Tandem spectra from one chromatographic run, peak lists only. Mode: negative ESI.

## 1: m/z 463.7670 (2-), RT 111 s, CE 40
BEGIN PEAKS
* 66.6877 -> 14
* 68.5574 -> 15
* 78.9583 -> 14
* 115.8168 -> 15
* 143.0544 -> 20
* 219.0789 -> 60
* 219.1064 -> 60
* 267.2320 -> 100
* 283.8015 -> 41
* 453.1365 -> 18
* 551.9800 -> 15
* 640.9705 -> 16
* 799.6979 -> 19
END PEAKS

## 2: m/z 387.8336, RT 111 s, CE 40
BEGIN PEAKS
* 63.0424 -> 9
* 99.9248 -> 16
* 125.1590 -> 8
* 143.0910 -> 8
* 183.9127 -> 10
* 218.2178 -> 100
* 255.9032 -> 11
* 288.2398 -> 9
END PEAKS

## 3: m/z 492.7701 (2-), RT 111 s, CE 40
BEGIN PEAKS
* 103.2053 -> 25
* 107.8292 -> 25
* 218.2019 -> 100
* 224.7559 -> 33
* 224.7778 -> 42
* 267.2336 -> 69
* 268.8517 -> 50
* 296.8012 -> 31
* 356.8335 -> 42
* 359.1551 -> 32
* 378.8417 -> 34
* 413.7185 -> 34
* 501.4577 -> 36
* 703.4918 -> 29
END PEAKS

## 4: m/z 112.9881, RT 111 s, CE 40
BEGIN PEAKS
* 68.9948 -> 100
* 112.9843 -> 6
END PEAKS

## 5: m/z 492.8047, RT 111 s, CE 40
BEGIN PEAKS
* 175.9817 -> 32
* 212.0528 -> 24
* 218.1756 -> 46
* 218.2114 -> 100
* 218.2556 -> 29
* 224.7732 -> 36
* 224.8596 -> 48
* 267.2353 -> 48
* 356.8336 -> 53
END PEAKS

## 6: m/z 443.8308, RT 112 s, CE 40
BEGIN PEAKS
* 76.9677 -> 35
* 141.0105 -> 33
* 165.9787 -> 40
* 200.7747 -> 36
* 221.9644 -> 84
* 221.9893 -> 100
* 302.2417 -> 35
* 406.2886 -> 39
END PEAKS

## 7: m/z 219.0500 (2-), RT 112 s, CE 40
BEGIN PEAKS
* 55.0606 -> 15
* 69.5934 -> 18
* 84.9597 -> 22
* 87.9239 -> 36
* 91.4459 -> 17
* 99.9245 -> 100
* 100.9246 -> 24
* 103.9189 -> 53
* 103.9945 -> 17
* 116.9275 -> 21
* 127.8688 -> 38
* 128.8694 -> 28
* 129.8660 -> 87
* 130.8739 -> 19
* 130.8872 -> 26
* 134.9132 -> 19
* 135.3127 -> 18
* 160.8592 -> 23
* 161.8560 -> 69
* 173.4515 -> 16
* 174.8629 -> 62
* 184.8751 -> 28
* 189.8502 -> 94
* 247.9689 -> 17
* 303.4551 -> 23
END PEAKS

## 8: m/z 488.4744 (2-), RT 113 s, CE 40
BEGIN PEAKS
* 69.3635 -> 12
* 99.9242 -> 11
* 137.9436 -> 11
* 174.8783 -> 14
* 218.9011 -> 100
* 254.1144 -> 15
* 352.8540 -> 25
* 355.9198 -> 14
* 384.6360 -> 13
* 806.1449 -> 15
END PEAKS

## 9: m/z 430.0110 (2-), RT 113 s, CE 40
BEGIN PEAKS
* 78.9578 -> 100
* 79.5142 -> 8
* 202.2236 -> 8
* 220.8066 -> 24
* 220.8329 -> 20
* 271.1193 -> 9
* 323.6953 -> 8
* 519.5760 -> 10
* 749.6978 -> 10
END PEAKS

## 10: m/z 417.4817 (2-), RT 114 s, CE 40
BEGIN PEAKS
* 58.8828 -> 9
* 68.9118 -> 8
* 78.9577 -> 22
* 89.2814 -> 10
* 99.9246 -> 27
* 102.7329 -> 8
* 111.0191 -> 10
* 115.9194 -> 19
* 118.9427 -> 10
* 146.0185 -> 9
* 158.9386 -> 8
* 162.9322 -> 17
* 169.9566 -> 8
* 218.2439 -> 100
* 248.8820 -> 10
* 260.8210 -> 10
* 262.0892 -> 8
* 289.3854 -> 10
* 535.4689 -> 10
END PEAKS

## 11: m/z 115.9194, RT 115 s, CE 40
BEGIN PEAKS
* 99.9247 -> 100
* 115.9197 -> 64
END PEAKS

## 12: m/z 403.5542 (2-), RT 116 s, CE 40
BEGIN PEAKS
* 56.2874 -> 14
* 56.8944 -> 13
* 57.2120 -> 15
* 63.8754 -> 15
* 69.5602 -> 15
* 78.9578 -> 100
* 92.8131 -> 15
* 95.3774 -> 17
* 99.9249 -> 17
* 127.5841 -> 16
* 134.0461 -> 33
* 158.9250 -> 17
* 176.7039 -> 14
* 219.4115 -> 95
* 232.8745 -> 16
* 267.1992 -> 16
* 267.2333 -> 70
* 291.3487 -> 15
* 423.8395 -> 15
* 639.8555 -> 17
END PEAKS

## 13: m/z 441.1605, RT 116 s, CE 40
BEGIN PEAKS
* 50.0840 -> 39
* 50.3857 -> 40
* 82.1189 -> 38
* 105.4684 -> 40
* 143.0982 -> 41
* 143.8016 -> 44
* 218.5512 -> 48
* 218.5931 -> 100
* 218.6311 -> 45
* 224.7663 -> 90
* 224.7890 -> 60
END PEAKS

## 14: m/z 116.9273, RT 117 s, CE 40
BEGIN PEAKS
* 99.9246 -> 17
* 100.9248 -> 2
* 116.9276 -> 100
END PEAKS

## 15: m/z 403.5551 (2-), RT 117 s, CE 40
BEGIN PEAKS
* 57.0929 -> 13
* 64.1179 -> 13
* 72.6226 -> 13
* 78.9578 -> 100
* 99.9247 -> 14
* 134.0462 -> 23
* 152.9949 -> 15
* 195.3362 -> 14
* 220.2654 -> 71
* 267.2064 -> 14
* 267.2321 -> 78
* 297.8024 -> 16
* 315.9216 -> 14
END PEAKS

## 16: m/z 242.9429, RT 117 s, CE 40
BEGIN PEAKS
* 54.0101 -> 6
* 54.9096 -> 6
* 59.9360 -> 6
* 61.9869 -> 6
* 68.9946 -> 14
* 112.9843 -> 28
* 116.8786 -> 6
* 116.9276 -> 7
* 118.9653 -> 11
* 119.9038 -> 6
* 122.8928 -> 10
* 128.0323 -> 7
* 146.9600 -> 74
* 156.1892 -> 6
* 174.9554 -> 100
END PEAKS

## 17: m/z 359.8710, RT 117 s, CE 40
BEGIN PEAKS
* 53.3507 -> 11
* 57.6862 -> 9
* 75.2561 -> 10
* 102.1464 -> 10
* 218.5500 -> 100
* 255.8277 -> 14
* 291.8828 -> 17
* 346.0186 -> 11
END PEAKS

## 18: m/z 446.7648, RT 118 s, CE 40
BEGIN PEAKS
* 50.3490 -> 47
* 72.1538 -> 40
* 89.4796 -> 44
* 127.3543 -> 46
* 183.4725 -> 52
* 188.8559 -> 53
* 218.4997 -> 43
* 218.5488 -> 100
* 224.7824 -> 53
* 239.2628 -> 54
END PEAKS

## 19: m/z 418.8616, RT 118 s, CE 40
BEGIN PEAKS
* 74.0633 -> 34
* 174.8775 -> 57
* 218.8672 -> 40
* 224.0027 -> 100
* 229.7477 -> 36
* 288.2839 -> 40
* 350.8557 -> 42
END PEAKS

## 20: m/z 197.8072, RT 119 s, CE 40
BEGIN PEAKS
* 103.9190 -> 22
* 122.8930 -> 12
* 123.9007 -> 7
* 141.9113 -> 6
* 160.8411 -> 37
* 162.8382 -> 100
* 197.8073 -> 77
END PEAKS

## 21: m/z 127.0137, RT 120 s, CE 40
BEGIN PEAKS
* 86.0234 -> 8
* 99.0077 -> 6
* 100.0395 -> 7
* 127.0136 -> 100
END PEAKS

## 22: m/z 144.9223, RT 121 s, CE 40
BEGIN PEAKS
* 78.9032 -> 4
* 99.9244 -> 11
* 100.9323 -> 15
* 115.9195 -> 100
* 116.9193 -> 7
* 116.9276 -> 5
END PEAKS

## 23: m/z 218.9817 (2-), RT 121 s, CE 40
BEGIN PEAKS
* 64.8405 -> 16
* 70.0545 -> 15
* 75.2686 -> 16
* 83.0086 -> 16
* 89.0233 -> 92
* 99.9243 -> 80
* 103.9193 -> 42
* 106.2960 -> 16
* 116.9273 -> 22
* 127.8687 -> 20
* 129.8660 -> 38
* 159.8592 -> 16
* 160.8599 -> 18
* 161.8564 -> 59
* 170.9603 -> 35
* 172.9597 -> 17
* 172.9752 -> 100
* 174.8628 -> 51
* 176.2258 -> 17
* 184.8736 -> 18
* 189.8504 -> 65
* 190.9866 -> 73
* 201.8337 -> 23
* 218.9818 -> 59
* 221.5102 -> 54
* 228.0113 -> 16
* 228.7116 -> 17
END PEAKS

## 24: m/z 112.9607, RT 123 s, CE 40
BEGIN PEAKS
* 68.9948 -> 100
END PEAKS

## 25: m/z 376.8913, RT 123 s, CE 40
BEGIN PEAKS
* 79.0917 -> 42
* 80.0033 -> 44
* 95.9009 -> 44
* 99.9245 -> 100
END PEAKS

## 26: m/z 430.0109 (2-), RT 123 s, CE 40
BEGIN PEAKS
* 64.3615 -> 8
* 73.7805 -> 8
* 78.9579 -> 100
* 100.2235 -> 7
* 138.9312 -> 9
* 168.3712 -> 7
* 180.4071 -> 8
* 220.0533 -> 46
* 331.0406 -> 8
* 520.4270 -> 9
* 735.5661 -> 9
END PEAKS

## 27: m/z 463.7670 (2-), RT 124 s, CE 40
BEGIN PEAKS
* 74.5794 -> 15
* 112.4906 -> 17
* 121.3932 -> 14
* 128.6885 -> 12
* 200.1832 -> 14
* 219.2024 -> 70
* 219.2302 -> 43
* 267.2330 -> 100
* 283.8008 -> 19
* 345.3542 -> 15
* 449.9020 -> 14
* 619.9363 -> 14
END PEAKS

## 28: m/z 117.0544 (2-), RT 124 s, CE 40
BEGIN PEAKS
* 99.9246 -> 100
* 100.9247 -> 10
* 219.5587 -> 4
END PEAKS

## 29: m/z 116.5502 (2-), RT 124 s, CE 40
BEGIN PEAKS
* 99.9246 -> 100
END PEAKS

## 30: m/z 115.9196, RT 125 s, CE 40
BEGIN PEAKS
* 99.9247 -> 100
* 115.9197 -> 81
END PEAKS

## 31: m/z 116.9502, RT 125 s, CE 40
BEGIN PEAKS
* 99.9246 -> 100
* 100.9248 -> 10
* 116.9516 -> 7
END PEAKS

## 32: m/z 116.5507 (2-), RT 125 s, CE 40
BEGIN PEAKS
* 99.9246 -> 100
* 219.6061 -> 6
END PEAKS

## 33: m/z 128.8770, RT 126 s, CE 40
BEGIN PEAKS
* 57.0336 -> 38
* 61.9871 -> 60
* 68.9973 -> 54
* 84.9837 -> 44
* 85.0281 -> 59
* 99.9246 -> 100
* 113.9944 -> 47
* 116.9269 -> 32
* 128.8774 -> 77
END PEAKS

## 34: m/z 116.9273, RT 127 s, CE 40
BEGIN PEAKS
* 99.9246 -> 17
* 100.9247 -> 1
* 116.9277 -> 100
END PEAKS

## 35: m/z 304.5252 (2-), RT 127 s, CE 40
BEGIN PEAKS
* 51.8454 -> 15
* 57.0453 -> 14
* 68.9944 -> 20
* 73.9596 -> 14
* 78.9578 -> 30
* 87.9245 -> 45
* 94.7499 -> 15
* 99.9248 -> 23
* 100.4683 -> 13
* 102.9475 -> 19
* 103.9193 -> 50
* 110.0351 -> 21
* 111.0187 -> 72
* 112.9841 -> 22
* 118.9423 -> 34
* 143.9794 -> 14
* 146.9371 -> 18
* 146.9600 -> 48
* 158.9765 -> 15
* 162.9320 -> 34
* 174.9553 -> 66
* 218.8499 -> 52
* 218.8764 -> 71
* 235.9273 -> 100
* 245.8105 -> 23
END PEAKS

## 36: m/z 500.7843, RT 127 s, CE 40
BEGIN PEAKS
* 220.7462 -> 100
* 297.2217 -> 23
* 307.3076 -> 19
* 325.1108 -> 23
* 352.8512 -> 21
* 354.6784 -> 20
END PEAKS

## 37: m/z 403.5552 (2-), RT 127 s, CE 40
BEGIN PEAKS
* 63.2670 -> 15
* 78.9579 -> 100
* 118.5455 -> 13
* 120.0267 -> 14
* 134.0458 -> 34
* 218.8177 -> 99
* 267.2316 -> 73
* 382.5518 -> 14
* 702.6733 -> 13
END PEAKS

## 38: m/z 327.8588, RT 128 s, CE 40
BEGIN PEAKS
* 61.8895 -> 42
* 91.9629 -> 44
* 99.9247 -> 100
* 102.1366 -> 44
* 127.1201 -> 45
* 134.0461 -> 73
* 281.8554 -> 77
* 282.2966 -> 50
END PEAKS

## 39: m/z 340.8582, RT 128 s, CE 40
BEGIN PEAKS
* 90.9324 -> 12
* 102.9476 -> 15
* 107.8636 -> 11
* 122.1295 -> 11
* 218.9923 -> 100
* 224.1475 -> 10
* 224.8597 -> 12
* 318.8637 -> 13
END PEAKS

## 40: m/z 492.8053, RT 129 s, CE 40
BEGIN PEAKS
* 54.0676 -> 58
* 206.8478 -> 80
* 267.2332 -> 100
* 295.2623 -> 72
* 312.8400 -> 77
* 356.8321 -> 70
* 472.0259 -> 65
* 477.6959 -> 77
END PEAKS

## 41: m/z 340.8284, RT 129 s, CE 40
BEGIN PEAKS
* 56.5580 -> 40
* 60.3492 -> 43
* 79.1531 -> 38
* 79.4661 -> 38
* 86.7784 -> 41
* 90.5192 -> 64
* 102.7317 -> 41
* 102.9476 -> 43
* 146.9375 -> 51
* 166.8869 -> 40
* 223.6146 -> 100
END PEAKS

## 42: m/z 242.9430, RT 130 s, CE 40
BEGIN PEAKS
* 112.9843 -> 10
* 113.0982 -> 5
* 118.9652 -> 20
* 122.8934 -> 8
* 146.9602 -> 71
* 154.0860 -> 5
* 174.9552 -> 100
END PEAKS

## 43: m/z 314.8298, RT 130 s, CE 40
BEGIN PEAKS
* 132.1118 -> 50
* 140.0602 -> 54
* 162.8375 -> 96
* 180.8437 -> 89
* 219.9984 -> 100
END PEAKS

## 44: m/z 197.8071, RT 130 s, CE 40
BEGIN PEAKS
* 61.9871 -> 4
* 87.9241 -> 4
* 103.9190 -> 43
* 114.9503 -> 4
* 122.8929 -> 20
* 123.9007 -> 10
* 141.9114 -> 10
* 142.9454 -> 5
* 160.8411 -> 42
* 162.8381 -> 100
* 169.9062 -> 6
* 197.8073 -> 85
END PEAKS

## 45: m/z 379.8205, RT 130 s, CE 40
BEGIN PEAKS
* 61.0695 -> 14
* 183.1925 -> 14
* 219.0482 -> 100
* 265.8282 -> 36
* 271.8369 -> 15
* 283.8391 -> 53
END PEAKS

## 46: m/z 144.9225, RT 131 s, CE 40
BEGIN PEAKS
* 99.9247 -> 13
* 100.9324 -> 9
* 115.9195 -> 100
* 116.9191 -> 6
* 116.9278 -> 4
END PEAKS

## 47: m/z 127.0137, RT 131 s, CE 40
BEGIN PEAKS
* 55.0175 -> 6
* 82.0284 -> 6
* 85.0285 -> 5
* 86.0234 -> 16
* 96.0336 -> 4
* 100.0390 -> 10
* 127.0136 -> 100
END PEAKS

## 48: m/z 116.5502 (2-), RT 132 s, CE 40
BEGIN PEAKS
* 99.9246 -> 100
END PEAKS

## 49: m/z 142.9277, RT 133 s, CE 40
BEGIN PEAKS
* 51.9976 -> 20
* 75.0075 -> 100
* 99.9245 -> 26
* 113.9249 -> 53
END PEAKS

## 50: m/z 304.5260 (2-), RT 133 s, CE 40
BEGIN PEAKS
* 57.3742 -> 14
* 59.8650 -> 15
* 68.9943 -> 26
* 74.9524 -> 22
* 78.9580 -> 29
* 87.9242 -> 34
* 99.9246 -> 19
* 103.9190 -> 50
* 110.0344 -> 25
* 111.0190 -> 82
* 112.9844 -> 18
* 118.9425 -> 43
* 124.8549 -> 14
* 131.1463 -> 23
* 143.3891 -> 15
* 146.9371 -> 29
* 146.9601 -> 51
* 162.9329 -> 29
* 174.9551 -> 66
* 218.2299 -> 66
* 218.2566 -> 100
* 235.9268 -> 82
* 245.8093 -> 19
* 246.8108 -> 36
* 302.6317 -> 16
END PEAKS

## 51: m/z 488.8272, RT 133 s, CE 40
BEGIN PEAKS
* 73.8954 -> 38
* 78.9576 -> 47
* 79.0765 -> 43
* 102.9477 -> 42
* 109.9973 -> 37
* 146.9372 -> 49
* 210.1992 -> 42
* 329.0371 -> 42
* 352.8499 -> 100
END PEAKS

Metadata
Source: Edwardsiella tarda
Mass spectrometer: Agilent 6470A
Strain: ATCC 15947
Time: 5 h
Medium: M9 minimal medium
Material: Bacterial cells
Treatment: exogenous L-arginine
This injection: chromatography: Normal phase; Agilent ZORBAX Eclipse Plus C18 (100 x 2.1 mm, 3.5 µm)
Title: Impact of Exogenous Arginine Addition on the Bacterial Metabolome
